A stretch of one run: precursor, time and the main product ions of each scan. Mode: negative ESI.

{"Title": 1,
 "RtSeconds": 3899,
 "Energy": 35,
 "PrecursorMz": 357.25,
 "peaks": [[311.13, 179], [321.43, 64], [323.32, 69], [339.23, 999], [340.23, 46], [341.31, 131]]}

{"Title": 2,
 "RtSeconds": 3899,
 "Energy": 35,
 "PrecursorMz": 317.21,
 "peaks": [[299.22, 999]]}

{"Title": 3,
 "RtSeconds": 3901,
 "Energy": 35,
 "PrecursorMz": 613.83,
 "peaks": [[264.18, 110], [270.98, 129], [276.16, 93], [311.16, 311], [313.76, 510], [343.16, 246], [401.04, 117], [433.25, 161], [458.56, 177], [475.23, 106], [479.31, 83], [480.24, 162], [481.36, 124], [485.27, 98], [493.50, 298], [503.25, 131], [525.13, 109], [535.39, 254], [537.67, 141], [544.61, 408], [556.05, 211], [561.15, 79], [561.83, 170], [567.57, 632], [568.29, 117], [568.99, 145], [570.22, 285], [577.51, 136], [579.39, 93], [582.87, 61], [591.23, 333], [594.18, 284], [594.93, 628], [595.98, 999], [598.30, 64]]}

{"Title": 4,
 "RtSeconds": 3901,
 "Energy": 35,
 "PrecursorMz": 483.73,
 "peaks": [[209.99, 82], [223.89, 104], [243.93, 41], [251.85, 85], [281.37, 88], [285.22, 59], [292.22, 46], [300.82, 42], [322.07, 50], [323.43, 46], [339.15, 107], [343.30, 100], [362.55, 156], [370.39, 48], [375.28, 52], [375.95, 47], [383.34, 45], [385.26, 55], [392.28, 42], [395.36, 60], [412.17, 85], [422.39, 55], [425.19, 78], [426.01, 89], [433.19, 54], [437.03, 744], [438.12, 113], [439.18, 189], [440.22, 134], [445.49, 251], [446.19, 73], [447.38, 524], [448.33, 999], [464.84, 372], [465.83, 213], [474.73, 430]]}

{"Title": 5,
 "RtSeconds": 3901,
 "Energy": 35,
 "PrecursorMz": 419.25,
 "peaks": [[184.94, 70], [212.13, 71], [219.38, 86], [237.08, 58], [249.02, 96], [287.19, 61], [327.26, 105], [333.19, 41], [348.20, 60], [351.15, 114], [355.18, 456], [357.36, 59], [359.02, 63], [373.17, 999], [375.01, 145], [377.30, 88], [383.25, 70], [388.92, 69], [401.09, 403], [401.96, 173], [403.21, 175], [404.14, 46]]}

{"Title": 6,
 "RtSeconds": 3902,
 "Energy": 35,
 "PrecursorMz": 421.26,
 "peaks": [[159.29, 55], [182.74, 90], [208.97, 77], [217.14, 75], [231.85, 86], [253.14, 108], [273.12, 54], [291.10, 44], [298.96, 184], [310.90, 42], [313.48, 58], [320.16, 59], [325.23, 233], [329.25, 226], [339.35, 682], [341.28, 208], [341.99, 59], [343.17, 119], [353.64, 55], [357.38, 887], [360.98, 112], [364.21, 126], [374.15, 90], [375.10, 999], [376.02, 163], [377.38, 156], [380.14, 96], [384.99, 600], [386.14, 173], [387.14, 94], [402.86, 459], [403.47, 112], [405.44, 80], [406.23, 135], [412.86, 299]]}

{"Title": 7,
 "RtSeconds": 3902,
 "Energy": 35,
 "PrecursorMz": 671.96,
 "peaks": [[206.97, 169], [262.74, 194], [279.41, 193], [372.00, 260], [413.27, 221], [514.48, 582], [564.97, 266], [569.21, 346], [573.94, 407], [581.84, 187], [599.88, 314], [611.43, 310], [613.06, 121], [615.36, 176], [625.23, 456], [626.13, 277], [626.88, 251], [628.46, 818], [635.49, 219], [648.24, 270], [653.20, 878], [653.83, 999], [654.61, 235], [657.39, 368], [671.93, 150]]}

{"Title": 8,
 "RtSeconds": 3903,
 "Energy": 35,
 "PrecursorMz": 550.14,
 "peaks": [[171.05, 54], [201.91, 303], [219.92, 904], [257.03, 80], [357.09, 52], [434.29, 96], [436.58, 52], [454.22, 999], [465.03, 70], [490.02, 96], [492.52, 125], [504.11, 194], [507.83, 42], [508.72, 52], [512.41, 198], [514.10, 813], [527.93, 68], [530.25, 58], [531.78, 622], [532.56, 250], [540.64, 287]]}

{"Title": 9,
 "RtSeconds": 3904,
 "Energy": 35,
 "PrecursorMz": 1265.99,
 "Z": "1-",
 "peaks": [[1006.04, 313], [1106.14, 999], [1151.03, 51], [1240.36, 88], [1245.69, 174]]}

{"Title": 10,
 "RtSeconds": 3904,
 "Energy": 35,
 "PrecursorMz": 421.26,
 "peaks": [[127.01, 51], [245.43, 215], [269.54, 62], [285.26, 141], [292.93, 141], [303.02, 59], [309.17, 59], [311.32, 76], [317.22, 223], [321.57, 61], [325.02, 230], [339.40, 415], [341.18, 174], [343.47, 113], [348.78, 199], [355.13, 49], [357.21, 683], [360.83, 253], [363.25, 79], [365.32, 89], [375.15, 999], [376.35, 103], [377.01, 133], [377.84, 149], [383.40, 119], [385.30, 198], [386.29, 249], [390.71, 75], [394.18, 125], [403.18, 797], [403.96, 188], [405.05, 522], [406.17, 54], [413.02, 359]]}

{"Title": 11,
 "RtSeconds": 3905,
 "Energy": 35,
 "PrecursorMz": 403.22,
 "peaks": [[157.07, 50], [195.26, 52], [205.02, 69], [223.32, 227], [231.18, 52], [273.28, 101], [275.27, 135], [283.30, 86], [285.08, 79], [289.05, 263], [291.41, 81], [303.40, 133], [305.41, 155], [307.17, 176], [313.24, 85], [329.39, 110], [335.28, 63], [339.39, 518], [343.39, 105], [351.30, 108], [357.27, 612], [358.99, 322], [360.31, 44], [365.29, 65], [366.06, 78], [367.49, 120], [368.25, 61], [369.47, 75], [375.36, 175], [385.29, 999], [397.21, 76]]}

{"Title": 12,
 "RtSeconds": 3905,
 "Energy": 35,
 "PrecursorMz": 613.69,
 "peaks": [[216.93, 355], [282.07, 418], [293.22, 140], [327.22, 102], [400.96, 84], [410.87, 778], [425.53, 212], [442.30, 275], [455.43, 119], [466.06, 140], [470.55, 112], [477.17, 70], [497.47, 63], [510.25, 862], [517.25, 55], [523.38, 448], [525.96, 271], [532.47, 365], [541.27, 735], [544.74, 254], [562.39, 366], [567.02, 621], [567.68, 137], [568.36, 898], [569.45, 193], [577.31, 797], [583.04, 477], [595.26, 999], [596.21, 894]]}

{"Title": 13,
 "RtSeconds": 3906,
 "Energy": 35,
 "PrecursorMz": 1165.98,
 "peaks": [[906.09, 70], [1006.17, 999], [1024.02, 74], [1092.18, 57], [1144.94, 118]]}

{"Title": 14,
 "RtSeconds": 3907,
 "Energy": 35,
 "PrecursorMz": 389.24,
 "peaks": [[130.95, 45], [205.08, 47], [215.36, 41], [219.03, 43], [243.14, 45], [247.05, 60], [261.15, 114], [275.33, 95], [289.21, 181], [291.25, 51], [293.27, 66], [301.07, 45], [321.38, 70], [339.12, 42], [343.16, 165], [345.96, 85], [353.27, 197], [357.34, 102], [361.41, 89], [371.22, 999], [372.22, 51], [373.19, 44], [385.17, 44], [386.89, 50]]}

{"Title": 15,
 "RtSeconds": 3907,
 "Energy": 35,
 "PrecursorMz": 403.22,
 "peaks": [[143.15, 66], [162.94, 49], [181.07, 40], [200.95, 131], [223.18, 44], [225.47, 74], [247.10, 44], [253.01, 71], [261.33, 301], [273.09, 56], [275.30, 246], [289.15, 149], [303.41, 66], [307.20, 210], [313.01, 49], [315.27, 63], [317.26, 450], [323.13, 69], [329.24, 114], [339.36, 156], [343.23, 203], [357.08, 400], [358.88, 136], [359.70, 74], [360.32, 75], [364.12, 70], [365.17, 60], [366.21, 88], [367.29, 422], [375.00, 182], [384.64, 220], [385.27, 999], [385.99, 154], [386.98, 111]]}

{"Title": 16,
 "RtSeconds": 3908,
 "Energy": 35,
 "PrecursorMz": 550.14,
 "peaks": [[201.13, 116], [201.93, 61], [219.75, 613], [222.16, 159], [223.16, 40], [285.44, 74], [312.36, 66], [355.93, 44], [453.70, 304], [454.34, 999], [464.31, 89], [475.66, 72], [486.38, 43], [496.39, 64], [503.98, 159], [505.11, 55], [506.66, 59], [507.68, 44], [511.58, 70], [514.01, 387], [531.27, 84], [532.94, 111], [535.82, 66], [540.64, 109]]}

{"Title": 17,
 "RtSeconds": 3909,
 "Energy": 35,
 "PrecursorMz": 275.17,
 "peaks": [[257.17, 999]]}

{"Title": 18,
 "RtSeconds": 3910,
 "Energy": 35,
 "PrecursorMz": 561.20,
 "peaks": [[195.05, 125], [196.99, 50], [200.10, 95], [236.82, 59], [269.52, 87], [304.02, 64], [304.74, 42], [325.40, 141], [334.16, 103], [344.36, 128], [397.50, 129], [408.99, 59], [426.57, 41], [429.27, 48], [441.15, 54], [465.23, 50], [481.67, 69], [496.85, 66], [499.37, 85], [514.96, 999], [517.28, 368], [522.63, 118], [524.79, 186], [525.54, 208], [533.69, 90], [541.87, 403], [543.19, 175]]}

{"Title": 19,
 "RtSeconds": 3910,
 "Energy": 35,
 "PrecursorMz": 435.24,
 "peaks": [[169.08, 106], [185.22, 68], [283.35, 167], [285.05, 86], [287.17, 124], [299.00, 142], [323.23, 130], [339.13, 446], [345.11, 188], [345.98, 44], [346.96, 125], [353.16, 56], [367.05, 169], [367.91, 44], [371.44, 166], [372.60, 104], [376.99, 60], [380.90, 225], [388.76, 383], [389.38, 249], [391.01, 278], [391.73, 145], [393.12, 77], [398.46, 170], [399.47, 101], [400.38, 92], [416.56, 95], [417.25, 999], [419.32, 83], [425.94, 55]]}

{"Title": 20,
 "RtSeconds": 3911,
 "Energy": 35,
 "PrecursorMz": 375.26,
 "peaks": [[155.37, 41], [185.23, 69], [243.15, 74], [259.41, 61], [273.00, 50], [281.28, 51], [297.39, 61], [329.23, 170], [330.11, 63], [331.57, 53], [339.34, 257], [343.16, 141], [357.30, 999], [358.99, 182]]}

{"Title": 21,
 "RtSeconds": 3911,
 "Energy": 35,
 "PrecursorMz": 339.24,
 "peaks": [[183.09, 46], [244.14, 43], [277.27, 54], [281.12, 41], [295.41, 131], [303.37, 80], [321.25, 999], [323.32, 123]]}

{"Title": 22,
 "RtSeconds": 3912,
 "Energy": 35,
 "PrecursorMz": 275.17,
 "peaks": [[257.17, 999]]}

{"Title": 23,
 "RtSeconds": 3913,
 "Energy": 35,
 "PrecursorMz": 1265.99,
 "peaks": [[724.29, 131], [1005.99, 75], [1106.08, 999], [1197.96, 108], [1248.46, 71]]}

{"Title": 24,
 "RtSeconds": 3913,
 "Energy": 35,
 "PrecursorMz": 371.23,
 "peaks": [[311.46, 57], [313.21, 47], [325.23, 126], [327.22, 190], [335.05, 165], [353.35, 999]]}

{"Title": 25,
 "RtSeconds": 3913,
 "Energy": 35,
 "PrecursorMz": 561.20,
 "peaks": [[261.88, 93], [331.99, 159], [353.24, 252], [365.15, 68], [391.36, 53], [393.17, 40], [409.00, 212], [425.07, 362], [438.60, 159], [446.44, 156], [464.13, 56], [465.17, 51], [476.92, 109], [477.60, 81], [487.10, 149], [493.53, 67], [495.55, 190], [498.55, 119], [502.31, 112], [512.29, 140], [514.65, 474], [515.30, 392], [516.45, 153], [517.25, 660], [523.07, 167], [526.02, 223], [528.70, 199], [530.98, 213], [532.12, 59], [538.13, 163], [542.10, 210], [543.39, 999], [544.30, 152], [547.19, 126], [560.93, 255]]}

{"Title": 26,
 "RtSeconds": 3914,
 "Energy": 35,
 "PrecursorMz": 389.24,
 "peaks": [[199.17, 46], [261.34, 66], [273.00, 102], [274.92, 102], [281.33, 46], [293.07, 57], [311.38, 73], [315.22, 118], [316.84, 50], [326.88, 147], [335.47, 57], [343.16, 370], [345.34, 197], [351.19, 81], [353.29, 228], [355.38, 94], [371.27, 999], [372.20, 124], [378.92, 44]]}

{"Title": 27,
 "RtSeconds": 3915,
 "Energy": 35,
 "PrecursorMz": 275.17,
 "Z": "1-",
 "peaks": [[257.16, 999]]}

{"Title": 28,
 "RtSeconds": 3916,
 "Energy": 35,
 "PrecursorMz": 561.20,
 "peaks": [[185.06, 90], [255.38, 134], [263.30, 159], [315.45, 118], [342.96, 70], [353.20, 229], [410.13, 104], [431.46, 155], [447.38, 136], [453.25, 74], [454.45, 100], [465.40, 220], [477.03, 81], [481.45, 95], [486.98, 75], [492.23, 141], [493.38, 107], [499.10, 328], [504.01, 135], [515.04, 999], [517.13, 676], [518.14, 102], [525.09, 97], [526.15, 640], [531.44, 270], [539.30, 56], [541.49, 89], [543.09, 920], [544.05, 149], [552.56, 219]]}

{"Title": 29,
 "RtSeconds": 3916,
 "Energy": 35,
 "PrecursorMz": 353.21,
 "peaks": [[243.27, 51], [257.28, 53], [259.35, 141], [307.36, 44], [311.33, 59], [335.22, 999], [337.33, 159]]}

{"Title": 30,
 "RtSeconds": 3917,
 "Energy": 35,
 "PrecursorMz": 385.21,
 "peaks": [[291.08, 42], [313.09, 60], [325.02, 50], [338.83, 54], [339.52, 64], [341.29, 228], [349.28, 188], [349.90, 44], [355.15, 41], [367.23, 999], [379.32, 41]]}

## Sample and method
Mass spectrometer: LTQ-FT (Thermo Fisher Scientific)
Sample: blank or medium control
Data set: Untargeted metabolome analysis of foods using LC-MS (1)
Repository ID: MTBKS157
